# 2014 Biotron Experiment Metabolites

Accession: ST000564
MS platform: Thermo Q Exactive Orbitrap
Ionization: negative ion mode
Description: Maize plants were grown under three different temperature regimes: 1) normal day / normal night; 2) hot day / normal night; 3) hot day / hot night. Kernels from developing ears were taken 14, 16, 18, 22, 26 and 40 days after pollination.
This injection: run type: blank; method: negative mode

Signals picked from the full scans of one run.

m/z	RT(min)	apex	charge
317.1367	15.08	1.8e4	-
158.0151	15.08	1.5e4	-
794.5164	15.09	2.5e4	-
782.4948	15.10	1.7e5	1
154.0621	15.10	1.6e4	-
360.9732	15.11	1.9e4	-
312.9706	15.11	1.7e4	-
925.6619	15.11	1.5e4	-
100.9607	15.12	8.2e4	-
793.5139	15.12	5.0e4	-
962.5367	15.12	2.6e4	-
747.5101	15.12	2.5e4	-
91.0276	15.12	1.5e4	-
745.5036	15.13	2.0e5	-
850.4841	15.13	5.2e4	-
112.9538	15.13	3.7e4	-
784.5020	15.13	2.6e4	-
90.9804	15.13	2.4e4	-
739.5113	15.13	2.3e4	-
717.5162	15.13	2.1e4	-
894.5478	15.14	6.9e4	-
918.4711	15.14	2.0e4	-
314.9679	15.14	1.9e4	-
118.0297	15.14	1.5e4	-
800.5461	15.14	4.4e4	-
92.0064	15.15	1.7e5	-
144.9771	15.15	8.0e4	-
91.0008	15.15	3.3e4	-
184.9842	15.15	1.5e4	-
100.9606	15.15	9.3e4	-
113.0178	15.15	3.5e4	-
806.5853	15.15	1.7e4	-
112.9724	15.18	6.2e4	-
861.5490	15.18	4.8e4	-
90.9938	15.18	3.9e4	-
311.2226	15.19	4.9e4	-
113.0170	15.19	3.8e4	-
93.0075	15.19	8.5e4	-
740.5238	15.19	5.9e4	1
100.9606	15.20	8.1e4	-
862.5535	15.20	2.4e4	-
299.2589	15.20	1.9e4	-
831.6588	15.20	1.7e4	-
339.2152	15.21	3.9e4	-
112.9543	15.21	3.7e4	-
90.9803	15.21	2.5e4	-
283.2276	15.21	1.5e4	-
487.1943	15.22	2.5e4	-
112.9533	15.22	3.6e4	-
337.1992	15.24	6.2e4	1
471.1994	15.24	2.4e4	-
405.1872	15.24	1.5e4	-
113.0180	15.25	3.5e4	-
90.9807	15.25	2.3e4	-
91.0266	15.25	2.2e4	-
363.2148	15.25	5.6e4	-
113.0116	15.26	1.8e4	-
326.1887	15.27	4.4e4	1
431.2023	15.27	1.7e4	-
341.2332	15.27	1.5e4	-
364.2184	15.27	1.5e4	-
112.9597	15.28	2.3e4	-
100.9607	15.29	8.3e4	-
142.9817	15.33	1.7e5	-
965.6221	15.33	2.4e4	-
412.3066	15.34	1.7e4	-
100.9607	15.34	9.2e4	-
113.0178	15.35	3.6e4	-
611.1582	15.35	2.6e4	1
332.0600	15.36	1.9e4	-
769.5018	15.36	1.6e4	-
112.9537	15.39	3.5e4	-
951.5840	15.39	4.8e4	-
953.5835	15.39	2.6e4	-
113.0107	15.40	2.1e4	-
814.4926	15.40	1.6e4	-
98.9554	15.41	8.8e4	-
140.9861	15.42	1.9e5	-
365.2301	15.42	2.2e4	-
100.9607	15.43	8.6e4	-
297.2435	15.43	1.1e5	1
952.5872	15.45	2.9e4	-
511.0075	15.45	3.0e4	-
142.9817	15.46	1.6e5	-
100.9607	15.46	9.3e4	-
509.0107	15.46	3.1e4	-
387.1141	15.46	1.7e4	-
144.9771	15.46	8.0e4	-
113.0178	15.46	3.6e4	-
915.6052	15.48	2.0e4	-
113.0116	15.49	1.9e4	-
112.9606	15.50	2.0e4	-
112.9531	15.51	3.0e4	-
675.0746	15.51	2.4e4	-
115.0034	15.51	1.6e4	-
364.2184	15.51	1.5e4	-
113.0170	15.52	3.8e4	-
323.2588	15.52	1.6e4	-
742.5344	15.52	1.5e4	-
140.9861	15.53	1.8e5	-
